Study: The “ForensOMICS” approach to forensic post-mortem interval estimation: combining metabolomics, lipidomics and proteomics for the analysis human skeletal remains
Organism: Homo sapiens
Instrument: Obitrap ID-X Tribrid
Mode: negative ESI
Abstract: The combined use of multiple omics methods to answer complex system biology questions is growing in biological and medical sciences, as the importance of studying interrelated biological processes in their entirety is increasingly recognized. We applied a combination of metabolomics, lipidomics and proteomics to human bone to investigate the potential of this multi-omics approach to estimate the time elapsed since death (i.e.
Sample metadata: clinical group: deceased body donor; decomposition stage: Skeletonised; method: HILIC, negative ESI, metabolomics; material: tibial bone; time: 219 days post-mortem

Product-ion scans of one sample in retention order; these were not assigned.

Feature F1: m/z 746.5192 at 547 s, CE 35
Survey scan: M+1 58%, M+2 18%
dominant, >25%: 558.409, 746.520
intermediate, 5-25%: 100.941, 102.957, 161.127, 180.949, 206.254, 233.153, 278.854, 404.712, 428.008, 503.755

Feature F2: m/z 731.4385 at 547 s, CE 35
dominant, >25%: 463.291, 553.341, 595.388, 685.438, 685.620
intermediate, 5-25%: 118.051, 130.051, 374.291, 375.296, 376.241, 462.288, 552.339, 594.387, 673.083
minor, <5%: 93.895, 309.190, 375.243, 419.335, 684.615

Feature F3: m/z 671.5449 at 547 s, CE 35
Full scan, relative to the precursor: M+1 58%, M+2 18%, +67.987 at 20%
dominant, >25%: 113.949, 121.062, 122.159, 211.897, 275.227, 383.726, 540.941, 671.554

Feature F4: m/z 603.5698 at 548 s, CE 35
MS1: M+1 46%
dominant, >25%: 603.570
intermediate, 5-25%: 122.088, 177.866, 199.169, 225.185, 227.201, 253.216, 294.855, 584.237

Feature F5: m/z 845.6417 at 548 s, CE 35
dominant, >25%: 97.995, 100.925, 100.933, 122.154, 128.044, 225.936, 241.978, 246.954, 494.854, 508.592, 617.899, 799.647, 845.640

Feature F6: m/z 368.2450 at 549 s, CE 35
dominant, >25%: 112.893, 224.076, 296.096, 324.092
intermediate, 5-25%: 106.874, 226.018, 259.269, 316.019

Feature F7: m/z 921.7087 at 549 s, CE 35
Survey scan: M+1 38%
dominant, >25%: 112.985, 117.056, 128.028, 168.888, 221.915, 242.075, 266.104, 312.054, 384.134, 416.068, 570.659, 642.868, 744.604, 794.551, 876.701
intermediate, 5-25%: 116.099, 124.857, 128.033, 150.975, 161.149

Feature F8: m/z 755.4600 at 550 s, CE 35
dominant, >25%: 577.358, 619.406, 709.454
intermediate, 5-25%: 93.023, 116.126, 122.150, 135.931, 141.059, 143.003, 153.814, 158.973, 368.159, 396.673, 405.964

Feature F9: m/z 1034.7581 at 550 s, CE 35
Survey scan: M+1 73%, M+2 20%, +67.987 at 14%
dominant, >25%: 1034.759
intermediate, 5-25%: 630.485, 767.277, 872.706
minor, <5%: 114.977, 141.955, 165.819, 311.227, 328.068, 354.195, 359.139, 419.102, 607.950

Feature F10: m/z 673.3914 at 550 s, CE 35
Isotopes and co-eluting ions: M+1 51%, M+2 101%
dominant, >25%: 80.974, 275.275, 306.768, 323.171, 344.651, 400.264, 456.092, 474.313, 495.310, 514.806, 577.990, 614.789

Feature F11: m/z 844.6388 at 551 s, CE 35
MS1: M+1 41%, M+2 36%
dominant, >25%: 90.861, 115.056, 153.839, 185.840, 185.923, 210.851, 264.060, 351.804, 514.011, 514.733, 549.790, 741.639, 748.806

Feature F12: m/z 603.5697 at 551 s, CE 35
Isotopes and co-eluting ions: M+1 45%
dominant, >25%: 603.570
intermediate, 5-25%: 105.970, 122.068, 131.089, 138.040, 158.885, 168.802, 172.997, 198.975, 199.169, 214.871, 225.185, 227.200, 305.844, 316.796

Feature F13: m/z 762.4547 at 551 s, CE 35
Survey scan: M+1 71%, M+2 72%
dominant, >25%: 102.867, 110.080, 122.083, 127.877, 151.077, 157.116, 233.853, 395.681, 467.337, 469.042, 594.379

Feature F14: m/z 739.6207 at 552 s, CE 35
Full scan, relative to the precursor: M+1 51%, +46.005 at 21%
dominant, >25%: 739.621
intermediate, 5-25%: 221.153, 241.845, 442.036, 448.919, 476.293, 667.601
minor, <5%: 86.005, 135.940, 136.018, 142.831, 220.212, 248.842, 274.178, 281.855, 336.957, 348.290, 434.122, 498.277, 680.933

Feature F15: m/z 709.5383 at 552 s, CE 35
dominant, >25%: 92.943, 112.117, 112.985, 131.832, 201.878, 382.681, 562.390, 583.114

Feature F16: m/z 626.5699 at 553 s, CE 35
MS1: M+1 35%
dominant, >25%: 83.092, 181.907, 188.172, 583.212

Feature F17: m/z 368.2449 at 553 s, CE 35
dominant, >25%: 199.045, 224.076, 296.097, 324.091
intermediate, 5-25%: 255.241

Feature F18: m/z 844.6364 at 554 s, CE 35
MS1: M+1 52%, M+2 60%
dominant, >25%: 785.651
intermediate, 5-25%: 92.052, 93.909, 167.090, 237.764, 247.933, 296.302, 409.064, 418.233

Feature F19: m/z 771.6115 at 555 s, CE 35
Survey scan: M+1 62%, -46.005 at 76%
dominant, >25%: 725.605
intermediate, 5-25%: 653.584, 771.611
minor, <5%: 384.423, 387.287, 415.452, 625.555, 650.742, 660.815, 672.184, 689.581, 707.593

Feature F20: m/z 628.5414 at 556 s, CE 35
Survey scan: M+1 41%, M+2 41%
dominant, >25%: 92.016, 120.118, 134.983, 136.966, 146.898, 241.791, 273.305, 474.569, 519.180, 628.539

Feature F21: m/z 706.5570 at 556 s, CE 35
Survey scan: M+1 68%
dominant, >25%: 112.986, 121.144, 165.175, 208.049, 265.848, 421.792, 638.554, 660.594

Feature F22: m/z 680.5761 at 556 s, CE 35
dominant, >25%: 175.069, 586.918, 634.576
intermediate, 5-25%: 83.045, 177.112, 239.065, 296.893, 563.763

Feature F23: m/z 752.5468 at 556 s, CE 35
dominant, >25%: 100.933, 115.920, 158.974, 706.497
intermediate, 5-25%: 84.876, 96.959, 112.985, 160.912, 204.973, 356.928, 669.333

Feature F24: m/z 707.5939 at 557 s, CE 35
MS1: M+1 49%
dominant, >25%: 86.998, 112.986, 146.001, 288.183, 406.032, 449.324, 466.987, 475.294, 516.341, 526.179, 596.534

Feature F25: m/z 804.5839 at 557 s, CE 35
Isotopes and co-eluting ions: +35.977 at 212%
dominant, >25%: 92.115, 93.942, 100.933, 111.996, 115.920, 133.879, 136.999, 147.815, 158.974, 159.036, 235.889, 304.360, 331.088, 347.879, 411.703, 608.092, 622.353, 673.077

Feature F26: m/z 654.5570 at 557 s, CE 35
dominant, >25%: 255.231, 309.315, 355.320, 398.363, 410.362, 496.383, 577.562
intermediate, 5-25%: 103.854, 184.026, 216.889, 267.232, 271.747

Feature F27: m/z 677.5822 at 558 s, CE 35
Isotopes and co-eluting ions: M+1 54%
dominant, >25%: 82.067, 84.009, 161.038, 185.178, 224.928, 271.202

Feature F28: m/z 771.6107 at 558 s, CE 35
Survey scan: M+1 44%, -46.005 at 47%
dominant, >25%: 725.605
intermediate, 5-25%: 653.584, 771.610
minor, <5%: 112.119, 155.910, 161.839, 253.297, 387.287, 472.712, 556.397, 625.551, 655.597, 697.612, 707.595

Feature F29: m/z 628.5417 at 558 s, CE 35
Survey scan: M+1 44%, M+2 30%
dominant, >25%: 97.941, 151.069, 288.049, 387.274, 531.550, 565.353, 628.542

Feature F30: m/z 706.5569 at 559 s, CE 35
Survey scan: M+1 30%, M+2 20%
dominant, >25%: 112.986, 616.546, 668.616
intermediate, 5-25%: 288.842, 469.401

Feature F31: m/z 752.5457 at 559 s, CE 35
dominant, >25%: 100.933, 112.985, 115.920, 158.975, 316.139, 382.879, 535.093, 584.882, 706.498
intermediate, 5-25%: 90.887, 94.933, 94.970, 127.021, 142.188, 153.047, 177.230

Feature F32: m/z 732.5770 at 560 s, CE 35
dominant, >25%: 627.518, 687.431, 687.576
intermediate, 5-25%: 110.056, 112.985, 126.009, 161.945, 164.852, 174.044, 245.031, 330.065, 351.948, 382.361, 553.330, 555.341, 585.097, 607.428, 726.881

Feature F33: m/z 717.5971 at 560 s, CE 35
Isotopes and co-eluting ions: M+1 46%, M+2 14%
dominant, >25%: 368.842, 422.491, 681.624, 717.602

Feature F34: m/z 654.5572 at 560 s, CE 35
dominant, >25%: 185.844, 290.974, 296.992, 309.314, 355.320, 436.720, 526.128, 654.551

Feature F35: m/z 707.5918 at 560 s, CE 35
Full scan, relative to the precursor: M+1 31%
dominant, >25%: 91.891, 106.105, 112.985, 202.029, 408.652, 468.248, 500.158

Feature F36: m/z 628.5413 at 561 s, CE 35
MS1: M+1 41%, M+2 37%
dominant, >25%: 173.409
intermediate, 5-25%: 86.676, 97.524, 104.744, 130.772, 137.518, 279.387, 331.666

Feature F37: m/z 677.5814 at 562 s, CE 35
dominant, >25%: 164.147, 241.024, 259.978, 352.219, 496.503, 600.931

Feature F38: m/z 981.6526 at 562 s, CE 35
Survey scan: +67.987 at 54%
dominant, >25%: 112.026, 112.985, 115.007, 116.094, 130.148, 141.853, 142.029, 146.862, 146.868, 172.810, 196.091, 213.992, 229.122, 230.234, 845.091, 935.674

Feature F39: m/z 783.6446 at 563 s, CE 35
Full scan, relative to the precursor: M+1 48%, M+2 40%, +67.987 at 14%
dominant, >25%: 374.289, 698.628
intermediate, 5-25%: 118.050, 126.934, 130.050, 157.132, 195.205, 235.949, 440.674, 514.818, 562.898, 608.658, 613.778, 732.359
minor, <5%: 90.066

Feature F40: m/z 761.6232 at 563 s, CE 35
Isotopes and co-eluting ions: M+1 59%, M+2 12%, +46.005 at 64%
dominant, >25%: 88.074, 90.974, 101.138, 109.093, 112.985, 166.879, 203.958, 254.211, 258.320, 485.086, 625.503, 626.975, 698.623, 725.647, 761.617

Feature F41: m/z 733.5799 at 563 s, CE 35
dominant, >25%: 627.518, 687.432, 687.575
intermediate, 5-25%: 83.098, 90.018, 112.985, 122.137, 194.830, 195.961, 224.743, 250.235, 260.103, 465.284, 555.335

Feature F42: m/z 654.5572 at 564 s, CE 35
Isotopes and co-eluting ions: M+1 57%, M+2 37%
dominant, >25%: 173.402, 173.411
intermediate, 5-25%: 81.952, 102.682, 119.033, 134.311, 143.260, 188.496, 226.568, 290.584, 522.328

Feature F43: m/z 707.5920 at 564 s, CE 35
dominant, >25%: 116.117, 166.797, 246.108, 275.737, 291.097, 368.670, 448.140

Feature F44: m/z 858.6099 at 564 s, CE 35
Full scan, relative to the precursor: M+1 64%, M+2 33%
dominant, >25%: 100.933, 115.920, 158.975, 794.557, 812.659
intermediate, 5-25%: 113.913, 117.147, 122.102, 139.006, 205.962, 233.185, 236.143, 248.102, 258.126, 272.237, 306.154, 371.279, 498.342, 632.598, 689.495, 766.600, 776.544

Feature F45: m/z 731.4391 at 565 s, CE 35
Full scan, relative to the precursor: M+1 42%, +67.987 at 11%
dominant, >25%: 462.287, 463.291, 553.341, 595.388, 685.438
intermediate, 5-25%: 376.241, 465.991, 474.366, 511.469, 552.340, 571.899, 713.250

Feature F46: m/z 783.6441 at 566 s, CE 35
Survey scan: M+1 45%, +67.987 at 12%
dominant, >25%: 374.288, 698.628
intermediate, 5-25%: 112.101, 118.050, 130.050, 228.021, 281.224, 316.923, 382.164, 633.139, 647.336
minor, <5%: 102.006

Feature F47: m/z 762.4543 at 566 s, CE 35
dominant, >25%: 90.097, 91.008, 121.131, 139.839, 182.777, 213.867, 227.789, 228.001, 268.800, 296.127, 306.338, 579.508

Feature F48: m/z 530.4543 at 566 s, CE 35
dominant, >25%: 530.455
minor, <5%: 84.009, 93.912, 106.033, 202.199, 235.736, 320.376, 332.317, 389.839, 396.726, 405.057

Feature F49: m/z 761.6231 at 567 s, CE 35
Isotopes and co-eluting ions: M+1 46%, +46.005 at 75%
dominant, >25%: 104.940, 108.072, 112.985, 119.070, 123.957, 141.942, 145.029, 154.026, 211.995, 319.302, 569.409, 572.794

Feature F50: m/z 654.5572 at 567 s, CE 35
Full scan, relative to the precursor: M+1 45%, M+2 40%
dominant, >25%: 173.404
intermediate, 5-25%: 84.170, 104.685, 122.090, 135.643, 142.351, 173.413, 197.307, 332.044, 408.539

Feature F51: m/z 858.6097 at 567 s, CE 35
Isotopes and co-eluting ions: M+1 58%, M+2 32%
dominant, >25%: 100.933, 115.920, 158.975, 776.541, 794.556, 812.659
intermediate, 5-25%: 123.075, 136.172, 140.815, 173.125, 202.019, 260.272, 323.049, 348.996, 357.744, 433.505, 623.751, 820.864

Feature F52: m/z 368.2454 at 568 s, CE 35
dominant, >25%: 183.049, 199.045, 224.076, 268.066, 296.097, 324.092
intermediate, 5-25%: 70.902, 167.969, 186.778

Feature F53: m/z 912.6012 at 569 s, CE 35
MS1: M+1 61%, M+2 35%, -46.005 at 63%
dominant, >25%: 866.596
intermediate, 5-25%: 185.904, 201.121, 249.043, 419.119, 601.568, 630.596, 727.497, 776.547, 848.579
minor, <5%: 93.091, 100.028, 109.061, 110.052, 141.877

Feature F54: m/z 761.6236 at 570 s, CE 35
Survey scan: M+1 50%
dominant, >25%: 91.018, 91.961, 110.120, 112.985, 129.842, 150.967, 156.023, 230.907, 284.339, 333.004, 587.292, 625.502, 696.332

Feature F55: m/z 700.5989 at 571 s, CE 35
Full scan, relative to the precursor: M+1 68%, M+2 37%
dominant, >25%: 643.441, 654.442, 700.604
intermediate, 5-25%: 127.024, 243.094, 248.066

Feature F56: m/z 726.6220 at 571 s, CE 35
dominant, >25%: 112.986, 680.622
intermediate, 5-25%: 205.132, 225.806, 289.270, 403.939, 409.092

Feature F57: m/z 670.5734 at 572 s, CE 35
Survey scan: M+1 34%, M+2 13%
dominant, >25%: 86.996, 286.936, 309.208, 333.870

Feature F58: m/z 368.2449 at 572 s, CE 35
dominant, >25%: 91.930, 114.099, 182.846, 224.076, 296.097, 324.091

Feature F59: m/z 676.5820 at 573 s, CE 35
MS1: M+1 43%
dominant, >25%: 90.095, 106.005, 132.843, 180.950, 220.268, 247.864, 256.169, 284.050, 352.968, 399.803, 542.329, 543.254, 676.582

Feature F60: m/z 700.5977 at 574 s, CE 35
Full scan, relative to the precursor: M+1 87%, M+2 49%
dominant, >25%: 110.898, 195.205, 358.893, 406.849, 461.271, 525.482, 560.407, 637.239, 654.607, 682.693, 700.591

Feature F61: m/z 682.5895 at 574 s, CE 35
dominant, >25%: 636.591
intermediate, 5-25%: 156.818, 214.226, 223.936, 236.035, 266.249, 285.918, 293.977, 299.005, 329.710, 401.167, 582.371

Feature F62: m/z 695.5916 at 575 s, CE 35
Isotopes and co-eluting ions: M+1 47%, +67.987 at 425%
dominant, >25%: 147.295, 147.315, 173.405
intermediate, 5-25%: 81.409, 85.605, 132.672, 134.800, 136.579, 147.279, 147.287, 147.305, 147.324, 147.334, 147.342, 260.342, 558.027, 568.185, 649.533

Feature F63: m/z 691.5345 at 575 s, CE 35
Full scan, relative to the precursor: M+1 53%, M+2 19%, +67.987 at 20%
dominant, >25%: 628.521, 646.531
minor, <5%: 162.937, 263.960, 290.297, 306.306, 349.667, 392.234, 422.710, 422.868, 462.182, 628.464, 646.599
